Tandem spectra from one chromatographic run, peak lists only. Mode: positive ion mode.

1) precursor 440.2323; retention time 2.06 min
440.227 100
327.146 50
309.140 50
187.057 20
351.236 16
44.050 12
366.069 11
351.258 10
343.094 10
269.932 10

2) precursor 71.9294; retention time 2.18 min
57.058 100
42.034 78
55.054 78
71.929 42
55.935 34
44.013 19
56.051 15
43.041 13
44.050 9
57.154 5

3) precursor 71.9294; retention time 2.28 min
42.034 100
57.058 94
55.055 80
44.050 43
56.050 27
53.039 25
71.929 24
55.957 22
44.991 14
45.053 10

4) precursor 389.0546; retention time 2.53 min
206.022 100
148.964 21
331.981 10
228.004 9
244.044 8
184.040 7
345.981 7
171.932 5
299.962 5
231.121 5

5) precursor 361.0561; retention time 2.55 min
269.077 100
237.091 90
258.008 84
154.017 69
200.004 64
303.997 56
225.091 55
240.163 46
156.016 42
341.942 35

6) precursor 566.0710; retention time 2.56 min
566.072 100
405.010 64
347.954 50
545.561 27
481.891 26
386.019 22
532.219 21
323.142 20
293.145 17
500.938 12

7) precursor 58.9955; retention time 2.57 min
58.995 100
43.042 7
42.034 5
56.979 4
42.041 3
40.027 2
44.046 2
41.039 1
56.049 1

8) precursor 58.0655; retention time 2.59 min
43.042 100
42.034 59
58.065 49
41.039 35

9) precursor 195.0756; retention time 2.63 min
136.046 100
144.906 22
150.009 20
108.948 16
80.965 16
178.063 15
132.915 13
195.075 12
125.071 12
99.057 12

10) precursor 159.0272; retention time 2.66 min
57.935 100
98.961 58
96.938 25
72.937 20
70.063 18
84.046 16
113.978 13
69.069 12
66.935 10
94.943 10

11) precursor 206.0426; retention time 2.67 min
132.040 100
84.078 50
128.034 44
171.867 36
90.966 23
129.913 14
128.052 14
97.967 13
99.087 8
132.086 6

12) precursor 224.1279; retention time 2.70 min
224.128 100
155.083 89
154.977 85
183.854 79
70.957 72
138.946 55
176.975 53
84.959 50
135.045 48
145.900 40

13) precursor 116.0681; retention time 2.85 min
55.935 100
70.065 45
74.936 29
58.995 21
71.930 15
56.942 15
51.941 13
44.992 10
89.037 10
75.003 8

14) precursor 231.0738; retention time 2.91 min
84.959 100
182.935 81
156.886 75
157.047 65
212.943 57
112.897 54
143.069 52
202.852 43
164.917 43
175.119 39

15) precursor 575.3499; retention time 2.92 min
539.113 100
503.886 82
557.865 44
324.003 43
257.096 34
372.060 28
458.247 19
481.888 18
458.212 18
262.036 17

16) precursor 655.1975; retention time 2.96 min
152.070 100
221.096 12
603.121 11
329.109 11
638.272 7
311.089 5
328.099 5

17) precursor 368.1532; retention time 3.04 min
264.986 100
207.990 79
222.954 57
280.002 57
236.019 52
281.986 52
368.156 52
222.001 52
221.000 50
236.967 50

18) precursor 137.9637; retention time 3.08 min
81.936 100
55.934 44
96.051 36
92.055 14
97.005 13
82.036 12
123.064 9
110.031 5

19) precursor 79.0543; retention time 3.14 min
77.036 100
51.021 44
79.051 17
53.036 5

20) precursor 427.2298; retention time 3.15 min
110.068 100
225.095 66
86.093 39
195.083 26
296.132 26
111.073 20
167.089 20
168.090 15
150.097 15
373.664 15

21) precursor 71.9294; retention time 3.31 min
44.050 100
42.034 73
57.057 64
56.049 46
55.054 44
71.930 32
55.935 24
55.957 18
43.054 6

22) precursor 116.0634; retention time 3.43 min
70.065 100
55.935 93
71.928 23
57.935 12
72.937 11
59.930 10
74.935 10
43.043 8
87.924 8
71.952 8

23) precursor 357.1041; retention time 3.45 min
181.070 100
110.072 21
295.136 14
224.090 13
84.047 12
256.954 11
294.930 10
73.047 9
97.029 8
44.048 8

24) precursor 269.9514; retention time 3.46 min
148.968 100
189.993 75
196.973 22
81.032 15
186.095 14
88.022 13
164.961 11
189.047 5
227.109 4
137.917 4

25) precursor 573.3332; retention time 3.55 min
573.332 100
359.233 27
141.064 12
299.912 10
288.197 6
104.050 5
477.723 5
320.003 5
536.839 4
452.267 4

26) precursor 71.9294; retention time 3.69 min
57.057 100
55.055 77
42.034 70
56.050 63
42.040 37
44.050 31
71.928 20
55.958 11
55.934 11
53.039 9

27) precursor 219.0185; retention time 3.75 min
81.959 100
219.017 64
217.046 51
129.023 49
121.992 45
84.960 40
122.989 36
143.026 29
124.111 27
171.091 25

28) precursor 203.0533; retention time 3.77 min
84.960 100
56.966 41
111.012 14
40.970 10
139.007 6
124.989 6
72.937 6
96.044 5
113.960 5
65.039 5

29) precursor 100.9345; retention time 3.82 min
72.937 100
55.935 37
44.049 14
75.022 7

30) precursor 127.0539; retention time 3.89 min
57.935 100
98.961 19
68.982 17
99.063 16
42.042 13
83.034 11
43.017 10
98.060 9
53.939 8
71.067 8

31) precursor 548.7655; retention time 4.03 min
548.764 100
540.258 11
518.749 10
539.754 10
538.747 9
470.711 9
545.422 9
382.686 9
519.248 7
475.735 7

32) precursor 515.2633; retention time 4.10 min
393.239 100
177.026 94
215.137 61
434.508 59
241.102 55
470.976 54
291.065 51
346.234 50
479.041 49
147.072 47

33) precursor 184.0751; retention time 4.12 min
127.052 100
184.078 56
126.054 37
128.049 35
165.960 32
170.898 32
156.078 31
165.938 30
42.034 29
56.943 23

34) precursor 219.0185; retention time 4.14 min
161.997 100
84.996 67
106.991 56
129.021 54
219.017 47
148.016 31
173.046 24
168.860 21
69.043 17
180.993 16

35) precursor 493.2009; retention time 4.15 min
116.960 100
116.070 81
400.168 79
331.107 55
384.867 52
220.996 39
469.101 34
243.048 33
411.132 30
453.186 30

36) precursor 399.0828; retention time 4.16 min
110.070 100
186.075 92
86.094 85
244.906 78
339.158 78
284.107 70
310.019 69
60.055 67
343.271 67
270.864 56

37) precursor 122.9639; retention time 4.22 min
81.937 100
62.981 73
104.958 34
60.986 33
44.992 22
75.002 21
44.014 20
107.072 20
43.055 18
46.987 17

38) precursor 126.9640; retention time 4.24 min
57.935 100
70.979 22
85.052 18
42.042 14
51.022 13
83.930 12
54.946 12
108.947 11
98.961 11
85.941 9

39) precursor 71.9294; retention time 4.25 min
55.055 100
57.058 82
56.050 45
42.034 36
55.935 16
71.929 13
44.050 10
53.038 6
43.454 6
70.064 6

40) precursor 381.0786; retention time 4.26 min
98.952 100
248.976 96
303.011 88
252.998 81
231.119 76
299.148 65
260.023 60
101.071 57
65.011 41
205.191 33

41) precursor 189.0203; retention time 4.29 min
100.970 100
70.958 81
56.964 62
119.069 59
171.063 55
86.032 35
114.982 29
147.026 28
156.886 27
112.898 27

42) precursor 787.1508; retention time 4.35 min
787.149 100
46.066 44
657.082 31
489.070 19
656.569 14
675.421 14
676.679 12
473.103 12
586.991 11
635.102 11

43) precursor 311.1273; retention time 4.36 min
198.043 100
84.958 23
152.038 11
265.122 10
158.091 9
261.847 6
97.063 6
112.085 4

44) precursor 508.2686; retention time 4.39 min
144.078 100
326.131 90
172.069 85
87.057 73
105.063 58
442.882 58
84.080 56
430.702 54
404.196 48
464.566 47

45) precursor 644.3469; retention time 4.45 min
644.350 100
583.589 21
251.159 16
610.092 14
330.117 13
529.272 13
136.979 9
239.074 9
280.013 8
628.333 7

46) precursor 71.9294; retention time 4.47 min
57.058 100
55.054 70
56.050 66
42.034 54
44.051 53
55.957 34
41.039 23
55.934 19
41.263 6

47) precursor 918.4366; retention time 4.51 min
918.430 100
787.762 34
871.953 29
829.080 21
804.394 20
224.029 18
854.955 18
77.873 16
882.908 14
718.924 11

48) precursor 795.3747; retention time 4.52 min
795.370 100
778.347 13
202.046 12
691.976 6
224.028 6
455.011 5
445.165 5
688.108 4
631.068 4
597.262 4

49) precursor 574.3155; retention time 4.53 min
574.316 100
398.147 30
70.064 23
487.008 16
530.206 15
456.273 13
556.766 12
499.826 11
181.094 10
442.988 6

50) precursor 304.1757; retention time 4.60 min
164.871 100
216.930 77
85.027 66
175.034 65
259.142 61
287.236 59
155.032 55
153.106 40
240.140 35
159.042 28

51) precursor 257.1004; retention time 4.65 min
195.007 100
140.029 86
110.062 63
121.991 62
119.870 57
99.078 50
200.014 42
131.958 39
221.912 32
72.936 28

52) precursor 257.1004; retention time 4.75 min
167.036 100
182.866 29
158.143 22
98.014 22
99.043 22
84.046 22
66.984 20
140.067 18
70.957 18
130.049 17

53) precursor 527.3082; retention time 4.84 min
527.304 100
70.066 57
372.433 50
351.051 35
259.152 32
408.231 29
506.778 26
314.052 25
285.199 24
508.620 23

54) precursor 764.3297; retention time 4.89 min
670.873 100
670.362 99
533.932 30
720.829 24
714.390 19
764.333 15
355.133 11
485.200 10
638.326 10
496.827 9

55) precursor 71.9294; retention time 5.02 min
55.054 100
44.051 48
55.935 47
55.956 38
57.057 37
71.930 25
43.019 24
42.034 20
56.047 12

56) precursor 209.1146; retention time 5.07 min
70.066 100
182.095 75
191.111 73
135.005 53
57.935 47
91.053 45
144.866 40
180.979 39
144.916 36
160.962 31

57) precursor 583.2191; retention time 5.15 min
496.219 100
563.721 91
110.065 75
201.121 72
478.237 70
386.768 69
388.123 66
70.064 55
216.778 49
562.872 42

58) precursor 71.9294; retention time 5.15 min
57.057 100
56.050 21
55.957 15
44.049 12
55.056 12
71.928 5
53.039 5

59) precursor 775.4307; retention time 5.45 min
775.422 100
743.683 25
732.528 16
72.080 13
757.423 9
599.017 8
694.171 7
636.779 7
558.873 6
728.638 6

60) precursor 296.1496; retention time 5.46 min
110.072 100
130.066 38
102.052 33
220.895 33
85.028 31
114.054 27
94.075 25
95.055 22
190.975 22
167.859 21

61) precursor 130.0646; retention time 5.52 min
56.943 100
84.043 22
55.935 20
72.936 17
60.938 7
59.930 6
53.948 5
130.065 5
77.039 5
97.969 5

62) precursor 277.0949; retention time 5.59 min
120.081 100
248.189 20
231.094 19
110.976 19
166.085 16
233.106 15
171.029 13
115.008 13
277.099 12
160.111 11

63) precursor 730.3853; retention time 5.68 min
730.379 100
651.685 85
679.808 51
598.686 37
589.792 33
447.123 33
628.773 32
637.909 31
505.813 31
683.964 30

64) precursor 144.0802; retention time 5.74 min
55.935 100
98.961 42
116.051 34
144.080 27
57.936 26
83.931 20
98.094 15
51.941 14
58.943 13
71.930 9

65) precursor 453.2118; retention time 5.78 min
453.208 100
233.072 12
208.970 8
201.114 6
338.061 5
310.908 4
303.105 4
72.082 4
436.263 4
152.942 3

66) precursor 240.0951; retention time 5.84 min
55.054 100
177.122 81
138.099 78
240.092 63
141.027 63
84.077 62
169.045 56
194.125 46
127.976 43
193.121 41

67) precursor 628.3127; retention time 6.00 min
628.311 100
619.304 5
619.801 4
598.787 3
618.306 3
613.305 3
598.296 2
618.811 2
588.258 2
620.296 2

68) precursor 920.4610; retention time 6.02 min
920.460 100
835.142 12
902.425 8
871.331 7
882.348 6
902.451 5
880.694 5
895.455 4
420.140 4
776.600 4

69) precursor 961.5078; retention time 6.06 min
961.507 100
930.212 68
950.179 58
952.803 31
916.219 29
952.634 27
864.009 27
952.392 24
901.229 20
886.433 18

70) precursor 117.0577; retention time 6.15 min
71.929 100
72.937 78
88.932 38
84.938 8
67.935 6

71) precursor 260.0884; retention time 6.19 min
144.078 100
135.871 91
227.847 63
201.108 62
165.869 60
145.062 54
84.069 50
84.958 46
213.858 35
167.891 32

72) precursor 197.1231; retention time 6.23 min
164.962 100
84.995 69
95.083 47
56.965 40
154.068 37
100.932 36
72.938 35
41.038 24
115.056 21
137.057 20

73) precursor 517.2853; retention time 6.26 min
459.250 100
70.065 74
130.052 69
398.111 65
122.062 65
207.119 60
444.914 57
88.047 56
493.659 40
390.170 39

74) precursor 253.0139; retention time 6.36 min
162.985 100
98.984 81
173.028 60
80.972 60
123.113 56
134.988 55
101.033 48
190.991 47
165.025 40
163.041 37

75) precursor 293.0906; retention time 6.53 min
137.045 100
160.059 22
266.122 15
169.087 14
69.069 12
293.094 10
97.066 10
205.029 10
276.014 9
246.889 8

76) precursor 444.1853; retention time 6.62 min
428.136 100
87.099 83
201.123 82
185.161 64
184.152 58
427.164 56
136.077 53
45.016 49
330.197 47
357.037 47

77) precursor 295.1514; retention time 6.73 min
184.976 100
191.015 98
107.084 91
199.082 91
263.938 68
148.113 62
40.961 46
139.047 43
245.043 39
232.043 36

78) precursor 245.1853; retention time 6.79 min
170.864 100
171.859 60
121.089 58
85.933 56
184.856 51
105.068 47
203.102 46
127.875 45
200.866 44
209.876 43

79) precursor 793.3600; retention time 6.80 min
793.367 100
726.818 58
251.148 57
555.231 56
285.134 52
577.276 49
756.191 49
661.607 45
252.149 43
578.278 38

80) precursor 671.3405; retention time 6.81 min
671.341 100
667.642 19
667.104 18
668.332 18
104.052 12
70.065 11
534.990 11
566.870 10
604.234 10
629.519 9

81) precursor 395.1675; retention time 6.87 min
86.096 100
225.125 49
344.968 19
305.926 16
251.127 14
137.070 14
351.056 12
204.926 11
85.027 10
191.105 9

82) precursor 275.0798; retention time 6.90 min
155.877 100
84.961 85
215.791 82
187.109 74
166.864 65
202.885 57
51.940 51
162.979 49
201.862 48
113.058 41

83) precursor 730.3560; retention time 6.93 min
730.359 100
595.142 14
705.319 14
86.097 10
689.233 10
655.333 9
668.666 8
499.747 8
605.777 8
655.820 8

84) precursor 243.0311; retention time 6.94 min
94.041 100
95.086 99
152.892 85
126.981 66
194.992 57
225.130 53
144.079 46
151.044 41
137.069 41
125.905 32

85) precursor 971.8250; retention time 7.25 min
971.822 100
889.342 8
949.640 8
935.459 7
401.205 6
916.483 5
455.215 4
828.841 4
925.550 4
907.990 4

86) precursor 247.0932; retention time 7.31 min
172.860 100
128.872 64
156.867 38
143.857 12
202.869 10
55.018 8
173.095 5
91.053 4
81.070 4
201.857 4

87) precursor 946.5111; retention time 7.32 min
946.507 100
278.166 35
933.306 34
943.251 27
925.308 14
855.347 12
938.490 12
745.431 10
926.848 10
926.639 9

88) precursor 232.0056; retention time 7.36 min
146.989 100
128.872 44
168.868 41
146.026 15
140.870 13
181.945 13
84.961 12
113.902 11
214.126 10
201.004 10

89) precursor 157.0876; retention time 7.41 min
52.948 100
96.937 66
83.931 50
53.003 24
94.941 18
129.069 14
74.932 13
98.963 13
100.932 10
70.065 10

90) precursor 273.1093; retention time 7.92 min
164.873 100
168.866 24
97.945 18
219.117 17
51.941 17
133.101 14
165.872 12
81.033 12
237.126 10
180.867 9

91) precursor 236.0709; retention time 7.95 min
162.908 100
185.864 86
159.976 82
192.136 80
166.095 78
109.100 78
179.076 73
146.066 64
176.073 58
58.064 42

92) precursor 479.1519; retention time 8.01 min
303.114 100
479.153 98
447.174 72
250.184 72
303.163 68
298.957 54
139.094 51
179.069 43
333.886 40
173.050 39

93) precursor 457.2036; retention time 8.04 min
281.174 100
457.201 86
410.004 32
295.144 29
350.185 25
169.083 23
383.947 22
227.170 21
425.213 20
369.022 17

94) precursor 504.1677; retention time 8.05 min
363.047 100
74.059 98
329.211 96
285.184 93
234.116 85
249.169 74
301.093 68
386.801 57
473.073 57
433.132 57

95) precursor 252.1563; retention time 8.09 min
98.985 100
222.024 49
104.106 41
222.123 40
51.940 37
132.099 24
55.056 24
58.074 23
196.913 23
131.879 16

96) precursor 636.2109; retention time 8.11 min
43.018 100
578.068 89
618.304 61
625.294 50
619.240 50
567.805 43
346.936 37
157.083 34
326.204 31
590.229 31

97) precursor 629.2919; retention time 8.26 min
629.293 100
585.266 38
299.138 32
490.221 21
611.218 20
594.253 20
568.240 19
612.274 16
331.101 13
329.087 12

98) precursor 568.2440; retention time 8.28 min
568.239 100
299.137 18
282.108 13
287.138 11
490.745 9
300.152 8
208.021 8
518.091 7
294.995 7
268.096 6

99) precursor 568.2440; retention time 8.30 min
568.245 100
43.018 29
299.138 26
226.115 22
412.111 18
496.089 16
537.242 15
365.131 14
83.084 13
524.249 13

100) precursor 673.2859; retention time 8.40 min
673.282 100
322.151 28
299.137 21
585.269 21
619.317 18
569.232 17
443.345 16
343.004 15
129.051 14
568.237 13

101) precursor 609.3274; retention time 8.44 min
303.171 100
180.101 23
304.175 10
355.067 10
147.069 8
609.324 7
124.075 7
473.248 7
165.056 7
500.570 6

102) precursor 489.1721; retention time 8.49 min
407.118 100
136.921 30
177.948 15
154.929 14
255.043 14
314.166 13
95.084 11
293.182 10
396.938 9
203.179 9

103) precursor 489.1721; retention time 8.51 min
407.119 100
177.947 74
314.172 16
136.920 15
197.079 11
253.188 10
109.066 10
182.012 10
403.057 9
377.778 8

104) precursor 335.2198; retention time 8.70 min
253.015 100
251.036 56
246.033 23
207.046 16
209.026 16
191.013 16
233.024 12
252.017 9
202.043 8
249.020 6

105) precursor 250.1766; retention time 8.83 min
43.055 100
98.985 96
160.861 51
132.867 50
108.056 50
167.082 33
188.910 29
178.998 22
209.115 21
57.934 18

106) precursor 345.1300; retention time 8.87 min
345.127 100
141.091 60
112.099 51
167.046 47
150.098 47
84.086 47
87.034 45
327.238 44
131.083 42
212.024 39

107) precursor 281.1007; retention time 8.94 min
263.091 100
81.067 86
57.067 83
225.108 79
99.077 68
55.016 65
95.084 62
97.098 61
147.042 57
84.077 55

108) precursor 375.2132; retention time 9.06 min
375.214 100
147.113 20
85.027 19
165.017 13
307.053 13
131.049 12
298.852 12
357.199 10
208.930 10
111.078 10

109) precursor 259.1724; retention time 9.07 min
164.872 100
180.866 87
67.053 80
202.819 67
184.861 65
67.088 59
165.871 57
136.874 54
214.112 52
210.874 50

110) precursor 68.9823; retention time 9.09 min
42.034 100

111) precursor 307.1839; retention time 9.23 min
208.094 100
307.185 66
207.089 34
149.094 30
178.071 25
207.107 25
109.100 23
203.181 20
289.129 18
255.082 15

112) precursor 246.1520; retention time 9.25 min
172.861 100
128.871 93
58.994 42
51.941 33
112.082 31
166.163 17
156.868 17
147.078 16
186.065 15
142.162 14

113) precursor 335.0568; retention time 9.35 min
71.084 100
191.108 76
109.064 72
151.111 63
109.101 60
237.137 59
206.973 59
275.199 59
213.239 56
278.107 55

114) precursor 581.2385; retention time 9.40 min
295.104 100
581.235 87
283.104 29
567.222 23
537.249 23
297.120 23
353.243 22
522.223 21
264.125 18
253.094 18

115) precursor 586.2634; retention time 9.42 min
586.259 100
249.122 50
270.095 49
215.127 41
562.658 39
158.984 36
517.876 34
285.122 33
282.105 32
373.273 29

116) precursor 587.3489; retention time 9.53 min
358.272 100
209.097 86
318.104 61
60.082 54
543.023 50
357.281 48
55.054 47
451.104 44
529.190 43
351.148 40

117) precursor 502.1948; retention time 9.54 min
502.194 100
309.118 40
321.120 30
410.031 13
277.136 12
443.175 12
158.965 11
351.800 10
485.211 9
124.050 9

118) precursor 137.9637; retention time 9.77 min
78.031 100
112.037 90
81.937 86
51.940 63
83.048 60
55.935 46
77.944 40
55.945 30
65.038 19
78.948 13

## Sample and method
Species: Homo sapiens
Mass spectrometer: 6545 Q-TOF LC/MS
Study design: The study tests how chromatographic conditions affect compound identification in untargeted metabolomics of human samples. HILIC and reversed-phase LC were compared while varying injection volume, sample dilution, gradient length and iterative acquisition.
Method: reversed-phase LC
Dose: 5 uL injection
Project: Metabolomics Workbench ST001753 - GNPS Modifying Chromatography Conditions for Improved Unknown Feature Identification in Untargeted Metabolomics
